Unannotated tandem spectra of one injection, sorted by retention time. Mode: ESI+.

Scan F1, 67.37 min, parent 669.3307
[652.1512,100]
[650.8748,30]
[613.6831,7]
[524.6669,52]
[440.5006,7]
[340.1604,19]
[295.2454,49]

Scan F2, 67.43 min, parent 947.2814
[929.8928,100]
[928.9423,96]
[911.8483,59]
[910.9835,55]
[893.9045,77]
[888.8506,47]
[887.8135,67]
[649.5294,50]
[613.5074,59]
[599.5169,79]

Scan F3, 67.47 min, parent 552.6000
[552.6039,100]
[534.5967,6]
[533.5833,5]
[314.3045,3]
[300.3253,6]
[297.3339,4]
[296.3304,20]
[295.3180,3]
[294.3146,2]
[272.2943,2]

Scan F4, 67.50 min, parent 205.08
[202.1087,76]
[176.1062,71]
[163.9683,71]
[149.1314,100]
[105.0251,62]

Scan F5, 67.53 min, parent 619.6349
[601.6264,32]
[151.1476,29]
[149.1318,39]
[137.1319,49]
[123.1163,100]
[121.1006,38]
[111.1163,42]
[109.1006,98]
[97.1005,49]
[95.0849,57]

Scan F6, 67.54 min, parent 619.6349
[602.6111,6]
[601.6473,100]
[600.6924,9]
[583.6080,19]
[577.6155,6]
[563.6153,5]
[561.6428,6]
[337.3641,5]

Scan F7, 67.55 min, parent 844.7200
[826.7601,17]
[703.7084,59]
[659.6679,41]
[184.0650,100]

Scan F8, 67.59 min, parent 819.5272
[802.3328,20]
[463.4232,100]
[445.4536,55]
[321.9460,15]
[184.0042,4]

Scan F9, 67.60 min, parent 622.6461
[622.6456,100]
[604.6360,29]
[354.3717,6]
[323.3292,13]
[298.3089,9]
[267.2671,14]
[265.2523,3]
[123.1162,4]
[109.1005,3]
[95.0848,3]

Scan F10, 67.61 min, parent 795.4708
[778.7296,16]
[777.9980,20]
[776.9824,7]
[739.7183,5]
[654.6277,7]
[421.4763,100]
[403.4504,50]
[340.0027,16]
[184.1234,5]

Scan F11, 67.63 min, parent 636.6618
[619.6460,71]
[618.6921,100]
[601.6591,20]
[352.3695,16]
[340.3568,14]
[337.3252,12]
[296.3015,15]
[295.2809,9]
[268.2348,11]
[267.2318,10]

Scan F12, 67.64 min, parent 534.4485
[517.6011,38]
[516.5138,100]
[506.4608,8]
[504.6532,12]
[498.7158,7]
[490.5821,6]
[478.5182,6]
[461.4430,6]
[266.2783,11]

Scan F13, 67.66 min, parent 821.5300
[804.5975,49]
[803.9219,36]
[802.8862,18]
[465.5494,100]
[464.5573,57]
[463.5200,100]
[447.5372,60]
[446.5187,28]
[445.4718,54]
[321.9774,19]

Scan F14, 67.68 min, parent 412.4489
[412.4501,86]
[300.3251,100]
[284.3303,32]
[283.3225,10]
[282.3147,69]

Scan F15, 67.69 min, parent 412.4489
[368.4464,7]
[300.3294,100]
[284.3062,33]
[283.3404,52]

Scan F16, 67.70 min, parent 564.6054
[547.5797,51]
[546.6205,100]

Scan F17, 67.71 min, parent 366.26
[366.2640,100]
[315.1859,29]
[292.3294,30]
[284.1430,31]
[239.1440,29]
[146.9736,32]
[111.9186,29]
[94.0656,25]

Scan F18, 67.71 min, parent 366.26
[349.3413,55]
[348.3736,100]
[339.9116,19]
[331.3435,18]
[330.3880,17]
[321.2370,15]
[311.2331,32]
[309.1469,19]
[307.3055,13]
[306.2952,29]

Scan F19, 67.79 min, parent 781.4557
[764.1947,45]
[763.0299,7]
[746.5603,5]
[725.5392,9]
[407.4197,100]
[392.3624,4]
[389.4186,48]
[340.0941,15]

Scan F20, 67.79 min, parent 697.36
[679.7180,22]
[678.7141,37]
[650.6789,32]
[636.6636,28]
[496.5068,18]
[483.4943,21]
[482.4913,60]
[353.3960,21]
[352.3925,100]
[340.3557,23]

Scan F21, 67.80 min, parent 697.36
[680.3569,21]
[679.6967,82]
[678.7485,100]
[650.7092,16]
[641.5377,28]
[636.6937,14]
[482.4916,23]
[352.3937,46]
[340.2676,19]
[323.3180,21]

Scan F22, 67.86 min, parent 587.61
[570.6991,6]
[569.6029,100]
[551.5345,6]
[529.5688,10]
[233.2291,6]
[191.1375,12]
[167.0908,10]
[149.1133,5]

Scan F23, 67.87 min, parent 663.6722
[645.6684,8]
[607.3895,19]
[551.3268,65]
[495.2638,100]
[439.2015,16]
[95.0850,4]

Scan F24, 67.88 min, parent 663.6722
[646.6555,6]
[645.6529,31]
[607.3691,100]
[551.2678,15]

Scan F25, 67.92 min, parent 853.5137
[795.7932,8]
[794.6080,9]
[479.4811,10]
[185.0763,11]
[184.0728,100]
[146.9815,6]
[109.1006,5]

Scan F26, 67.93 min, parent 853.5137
[836.4130,100]
[835.1095,7]
[795.8864,7]
[794.6863,7]
[793.6816,5]
[479.5165,84]

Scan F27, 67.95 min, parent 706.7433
[689.7629,71]
[688.7556,100]
[671.8321,11]
[670.8723,7]
[662.9072,4]
[661.7938,5]
[660.7329,5]
[648.7912,9]
[646.7358,6]
[184.0722,40]

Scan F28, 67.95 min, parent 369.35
[369.3508,100]
[259.2413,7]
[243.2100,7]
[175.1476,7]
[161.1320,15]
[149.1320,6]
[147.1164,15]
[135.1164,11]
[109.1007,7]
[95.0849,6]

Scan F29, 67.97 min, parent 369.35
[287.2685,71]
[259.2616,55]
[257.2270,53]
[243.2109,100]
[233.2585,63]
[203.1692,62]
[189.1599,54]
[161.1362,65]
[147.1901,49]
[135.1227,49]

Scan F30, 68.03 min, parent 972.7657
[814.7518,17]
[796.5864,16]
[609.5181,22]
[483.4523,25]
[467.3839,100]
[439.3707,39]
[437.3983,14]
[383.2452,21]
[355.2526,15]
[353.2098,13]

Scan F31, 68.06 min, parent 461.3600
[443.4593,26]
[321.1965,37]
[307.1438,39]
[303.0956,81]
[289.0344,100]
[155.0900,62]
[148.9707,10]
[113.1483,9]
[99.0941,42]
[85.1032,33]

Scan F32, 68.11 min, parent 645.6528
[183.1373,21]
[165.1633,30]
[151.1477,39]
[137.1321,72]
[123.1164,88]
[113.0592,25]
[111.1164,47]
[109.1007,100]
[97.1006,60]
[95.0850,76]

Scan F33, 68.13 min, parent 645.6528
[627.6577,100]
[609.6345,12]
[561.5571,10]
[519.4678,10]
[505.5123,9]
[491.4382,9]
[477.4283,9]
[463.4217,10]
[449.4149,9]
[435.3490,8]

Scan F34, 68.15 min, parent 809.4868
[792.3095,24]
[435.4647,100]
[417.4730,50]
[340.0024,15]

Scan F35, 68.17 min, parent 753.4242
[697.5632,46]
[696.5528,12]
[641.5032,100]
[585.4398,10]
[340.0034,9]
[109.1007,4]
[95.0849,5]

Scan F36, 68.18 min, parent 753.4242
[736.5404,6]
[735.9003,10]
[697.6459,100]
[696.6816,31]
[641.5950,9]
[379.3679,28]
[361.3743,9]
[339.9709,7]

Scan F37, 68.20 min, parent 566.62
[566.6274,75]
[310.3455,4]
[300.3250,100]
[298.3099,4]
[282.3146,39]
[267.2673,9]

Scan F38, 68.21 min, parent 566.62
[566.6177,100]
[549.5715,82]
[548.7979,21]
[300.2990,55]
[298.3143,4]
[282.3209,17]

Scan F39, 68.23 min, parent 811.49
[794.3673,49]
[793.2731,18]
[437.5048,86]
[436.4980,57]
[435.4688,100]
[419.4560,49]
[418.4836,31]
[417.4503,50]
[342.0131,11]
[339.9442,14]

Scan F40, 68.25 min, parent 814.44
[797.7666,48]
[796.8466,46]
[795.8829,41]
[629.5887,100]
[543.4749,22]
[521.4968,19]
[502.4462,30]
[476.4125,35]
[392.2389,19]
[184.0385,71]

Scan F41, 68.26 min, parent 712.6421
[523.5190,6]
[495.4855,100]
[467.4869,87]
[439.4415,50]

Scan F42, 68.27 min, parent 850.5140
[833.8237,88]
[832.8860,98]
[832.1899,69]
[815.8666,51]
[794.7886,51]
[577.5273,76]
[576.5936,53]
[549.6324,53]
[495.4797,45]
[184.0252,100]

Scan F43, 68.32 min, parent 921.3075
[299.0604,24]
[295.1018,20]
[281.0499,38]
[239.0940,31]
[225.0421,61]
[222.0841,22]
[221.0835,100]
[207.0317,24]
[184.0726,49]
[149.0443,52]

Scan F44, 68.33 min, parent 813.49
[796.6915,38]
[795.8115,100]
[794.9135,29]
[438.4630,21]
[437.4448,80]
[436.4189,49]
[435.4714,16]
[419.5127,43]
[418.4544,30]
[184.0773,90]

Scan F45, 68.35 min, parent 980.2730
[359.0272,52]
[342.0171,37]
[341.0162,76]
[299.0606,68]
[285.0084,42]
[282.0501,33]
[281.0500,99]
[225.0422,58]
[221.0834,79]
[149.0443,100]

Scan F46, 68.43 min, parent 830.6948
[812.8834,9]
[689.7158,16]
[184.0590,100]

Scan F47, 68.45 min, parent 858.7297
[840.9025,6]
[717.7307,83]
[184.0441,100]

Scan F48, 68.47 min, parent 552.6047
[535.6425,32]
[534.6689,100]
[533.6831,10]

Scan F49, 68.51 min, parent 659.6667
[641.6439,100]
[623.6940,10]
[603.6687,7]
[533.5336,7]
[519.4547,8]
[449.4288,7]
[407.4649,7]
[365.3420,9]
[337.2669,8]
[309.3476,8]

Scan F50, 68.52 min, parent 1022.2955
[1006.1677,100]
[1005.0853,87]
[988.1548,24]
[978.2349,13]
[966.1975,24]
[965.0632,25]
[962.1429,18]
[924.0700,16]
[910.9996,24]
[810.1666,14]

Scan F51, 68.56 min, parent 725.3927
[708.4211,26]
[707.7407,94]
[706.7607,100]
[688.8148,6]
[669.5303,6]
[365.2659,10]
[364.2418,17]
[351.3200,41]
[340.0615,10]
[333.3328,15]

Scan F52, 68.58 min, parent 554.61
[554.6126,100]
[536.6030,6]
[535.5993,20]
[301.3285,4]
[300.3252,4]
[298.3371,5]
[297.3338,37]
[296.3304,28]

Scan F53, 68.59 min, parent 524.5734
[507.6999,100]
[296.3684,71]
[268.3383,58]

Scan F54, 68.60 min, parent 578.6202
[578.6211,100]
[560.6107,2]
[340.3563,4]
[327.3438,2]
[326.3406,16]
[324.3616,1]
[312.3250,4]
[284.2936,4]
[270.2781,9]
[256.2625,3]

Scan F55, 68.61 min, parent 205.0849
[205.1940,69]
[205.1590,35]
[205.1210,100]
[205.0914,28]
[205.0122,30]

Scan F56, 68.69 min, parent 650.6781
[650.6762,91]
[632.6671,100]
[354.3717,15]
[352.3898,9]
[340.3557,15]
[326.3403,18]
[323.3291,54]
[312.3244,9]
[295.2982,62]
[95.0848,9]

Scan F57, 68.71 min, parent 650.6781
[633.6695,58]
[632.7579,100]
[615.7778,6]
[368.3831,5]
[356.4329,5]
[354.3981,30]
[326.3482,32]
[323.3409,18]
[295.3247,23]

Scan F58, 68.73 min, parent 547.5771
[530.5449,16]
[529.5988,100]
[463.4817,13]
[435.4868,13]
[393.4546,12]
[365.4069,13]
[193.2066,16]
[165.1043,9]
[151.1373,21]
[137.1634,11]

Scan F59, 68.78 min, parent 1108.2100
[556.6180,21]
[555.6152,71]
[554.6125,100]
[553.6097,65]
[552.6067,16]
[297.3337,6]
[296.3303,4]

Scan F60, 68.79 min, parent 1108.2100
[556.5403,12]
[555.6014,43]
[554.8133,88]
[554.0109,100]
[552.9944,23]

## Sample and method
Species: Homo sapiens
Acquired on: LTQ Orbitrap Velos
Study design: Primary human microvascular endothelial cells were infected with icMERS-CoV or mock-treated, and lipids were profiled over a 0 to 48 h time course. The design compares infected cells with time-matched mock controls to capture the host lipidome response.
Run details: material: primary human microvascular endothelial cells; time: 0 h; method: lipidomics, positive mode, HSS T3 column, LTQ Orbitrap Velos; extract: MPLEx chloroform phase (lipids); treatment: icMERS-CoV infection
Data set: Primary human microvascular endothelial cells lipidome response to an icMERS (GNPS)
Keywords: omics, lipidomics, MERS-CoV
